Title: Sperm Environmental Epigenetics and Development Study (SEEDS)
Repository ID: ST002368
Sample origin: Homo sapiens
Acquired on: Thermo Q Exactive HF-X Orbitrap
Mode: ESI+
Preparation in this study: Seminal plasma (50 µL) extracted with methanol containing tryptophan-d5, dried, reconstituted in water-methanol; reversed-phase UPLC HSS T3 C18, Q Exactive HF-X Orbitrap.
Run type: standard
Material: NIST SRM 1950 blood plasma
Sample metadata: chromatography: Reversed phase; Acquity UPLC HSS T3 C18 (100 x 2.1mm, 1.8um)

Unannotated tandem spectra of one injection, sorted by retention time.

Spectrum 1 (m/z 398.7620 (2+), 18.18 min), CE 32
strong (>30%): 319.1946 337.2066 478.3314
medium (5-30%): 86.0964 125.0001 163.0147 313.2058 320.2005 479.3305
weak (<5%): 184.0726 319.2796 351.2175 469.3978 502.3319

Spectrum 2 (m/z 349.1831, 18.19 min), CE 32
strong (>30%): 349.1832
medium (5-30%): 200.8765 216.8750 218.8880 302.9454 320.9570
weak (<5%): 100.1033 121.0611

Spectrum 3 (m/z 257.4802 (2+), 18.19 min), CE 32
strong (>30%): 125.0267 180.9619 194.9793 196.9572 202.8867 210.9738 218.8815
medium (5-30%): 140.0691 154.0492 198.4729 217.8833 224.9892 227.4553 510.0956

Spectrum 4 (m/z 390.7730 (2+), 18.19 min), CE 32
strong (>30%): 86.0967 303.2180 321.2275 478.3293
medium (5-30%): 149.0249 163.0147 282.9380 300.9499 304.2181 322.2311 335.2427 376.9230 419.2541 479.3301

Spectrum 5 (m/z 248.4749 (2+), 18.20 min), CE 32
strong (>30%): 146.9754 159.0649 220.4440 227.4500 236.4576
medium (5-30%): 55.7766 95.7871 99.0432 188.0215 189.0069 227.9521 229.4477 234.0318

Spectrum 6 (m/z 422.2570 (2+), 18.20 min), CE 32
strong (>30%): 67.0544 86.0969 104.1075 184.0734 256.0045 478.3312
medium (5-30%): 81.0702 95.0855 99.9120 123.1829 149.9711 273.0034 479.3297 834.2429

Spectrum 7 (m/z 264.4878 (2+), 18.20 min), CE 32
strong (>30%): 227.4520 227.9517 234.4595 236.4572
medium (5-30%): 96.9381 128.9653 146.9746 220.4446 229.4492 234.9607 236.9566 241.8615 243.4645 289.9188

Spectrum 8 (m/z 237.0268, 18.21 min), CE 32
strong (>30%): 108.9595 223.0637
medium (5-30%): 71.0487 73.0466 106.9431 107.0516 148.9731 150.9889 161.0089 191.0217 205.0036 207.0683 209.0300 222.9495

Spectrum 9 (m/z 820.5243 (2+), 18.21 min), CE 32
strong (>30%): 146.9818 184.0735 478.3288 502.3293 597.4864 721.4813 780.5521 781.5531 861.4954
medium (5-30%): 285.9990 286.9960 575.5091 722.4841 860.4946

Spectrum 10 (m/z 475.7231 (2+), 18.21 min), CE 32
strong (>30%): 86.0963 163.0157 502.3317
medium (5-30%): 81.0701 125.0005 184.0740 218.4848 338.1644 429.8966 459.7032 466.1273 467.1217 478.3340 503.3330

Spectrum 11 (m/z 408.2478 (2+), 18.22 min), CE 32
strong (>30%): 86.0964 184.0737 338.1656 478.3288
medium (5-30%): 124.9997 163.0162 170.9948 190.0033 225.0414 337.1653 339.1657 419.2518 479.3293 502.3300

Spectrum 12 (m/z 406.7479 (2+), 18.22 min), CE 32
strong (>30%): 86.0964 335.1668 478.3295
medium (5-30%): 125.0002 163.0154 184.0736 329.1786 331.1360 333.1533 334.1693 336.1695 419.2611 479.3308 502.3283

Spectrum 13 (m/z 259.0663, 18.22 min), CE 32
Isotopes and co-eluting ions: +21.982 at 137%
strong (>30%): 185.0300 215.0401 245.0508
medium (5-30%): 67.9351 167.0183 183.0143 197.0307 201.0241 201.8664 218.8679 219.8757 227.0480 231.0396
weak (<5%): 203.8816

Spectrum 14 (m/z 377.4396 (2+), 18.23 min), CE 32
strong (>30%): 340.4040 349.4085 349.9077
medium (5-30%): 278.9421 296.9520 316.9628 321.3763 328.3984 331.3958 340.9032 348.9136 356.4156 356.9152 358.4146

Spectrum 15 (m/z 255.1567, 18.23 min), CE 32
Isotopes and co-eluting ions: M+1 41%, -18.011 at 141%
strong (>30%): 87.0806 212.8803
medium (5-30%): 76.9328 215.8891 216.8924 223.0942 223.1667 241.0436

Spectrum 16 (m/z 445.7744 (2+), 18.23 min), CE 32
strong (>30%): 86.0959 124.9999 163.0144 184.0740 337.1664 478.3288 504.3445 505.3417
medium (5-30%): 301.7847 302.8194 338.1682 479.3322 704.7890 881.8994

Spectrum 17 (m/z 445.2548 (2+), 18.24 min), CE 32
strong (>30%): 86.0969 125.0007 163.0152 184.0737 478.3235 504.3451
medium (5-30%): 69.0699 81.0705 95.0857 139.0742 142.8668 184.0418 189.0058 335.1635

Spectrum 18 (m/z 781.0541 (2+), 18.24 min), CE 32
strong (>30%): 146.9819 597.4862 721.4791
medium (5-30%): 575.5038 576.5082 598.4888 722.4791
weak (<5%): 109.1017 123.1171 184.0744 465.2349

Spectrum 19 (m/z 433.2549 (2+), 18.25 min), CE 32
strong (>30%): 86.0964 184.0735 478.3289 504.3451
medium (5-30%): 125.0000 155.9622 163.0157 174.9908 181.0250 189.0054 362.1697 479.3335 505.3460 552.3509

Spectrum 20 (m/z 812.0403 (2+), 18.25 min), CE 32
strong (>30%): 184.0735 185.0766
medium (5-30%): 125.0000 186.0780 478.3292 496.2326 502.3292 504.3437 526.3299 552.3461
weak (<5%): 163.0155 479.3319 503.3329 575.5044

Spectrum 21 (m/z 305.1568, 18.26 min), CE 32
strong (>30%): 202.8736 218.8682 220.8839 305.1579
medium (5-30%): 51.9404 67.9351 201.8655 203.8802 216.8893 219.8748 221.8853 234.9001 242.9047 290.9624

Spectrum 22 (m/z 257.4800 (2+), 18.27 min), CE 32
strong (>30%): 125.0267 180.9617 194.9768 196.9568 202.8841 210.9727 217.8855 218.8845
medium (5-30%): 140.0685 182.9406 203.8852 219.8835 224.9883 227.4528

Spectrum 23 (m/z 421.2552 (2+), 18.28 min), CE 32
strong (>30%): 86.0965 184.0735 338.1654 502.3293 504.3450
medium (5-30%): 125.0003 163.0157 189.0065 190.0032 337.1674 339.1698 340.1809 445.2707 505.3493

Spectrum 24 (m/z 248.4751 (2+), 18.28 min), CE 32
strong (>30%): 146.9746 159.0659 188.0221 220.4429 227.4517 227.9524 234.0286 236.4579
medium (5-30%): 147.9904 186.0059 189.0084 229.4510 236.9599 289.9150

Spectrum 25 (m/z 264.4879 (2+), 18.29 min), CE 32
strong (>30%): 227.4518 227.9522 234.4595 236.4572
medium (5-30%): 96.9377 128.9634 146.9747 218.4479 220.4443 229.4470 234.9600 236.9556 243.4642 289.9188

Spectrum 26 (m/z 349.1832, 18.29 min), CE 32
strong (>30%): 349.1833
medium (5-30%): 200.8781 218.8918 272.9803 302.9469 320.9579
weak (<5%): 139.0146 199.8724 216.8738 268.9876 338.9667

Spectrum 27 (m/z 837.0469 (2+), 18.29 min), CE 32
strong (>30%): 184.0737 504.3459 526.3303
medium (5-30%): 125.0002 146.9821 163.0153 185.0768 478.3297 505.3498 522.2521 527.3315 552.3501 625.5244 768.5532

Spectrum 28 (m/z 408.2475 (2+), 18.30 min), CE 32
strong (>30%): 86.0965 184.0729 338.1648 478.3292
medium (5-30%): 95.0857 124.9993 163.0164 189.0067 190.0043 337.1639 339.1670 419.2517 479.3375 502.3245

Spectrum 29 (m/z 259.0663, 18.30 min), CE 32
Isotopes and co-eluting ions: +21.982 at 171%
strong (>30%): 215.0403 245.0509
medium (5-30%): 167.0186 183.0156 185.0295 197.0303 201.0252 201.8656 213.0260 218.8688 219.8751 227.0460 231.0363
weak (<5%): 67.9350

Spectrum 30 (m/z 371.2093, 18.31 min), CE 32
strong (>30%): 202.8734 218.8683 220.8841 304.9414 310.9330 311.2946 322.9519
medium (5-30%): 185.0104 189.0063 292.9203 312.2984 324.9478 336.9683 339.1812
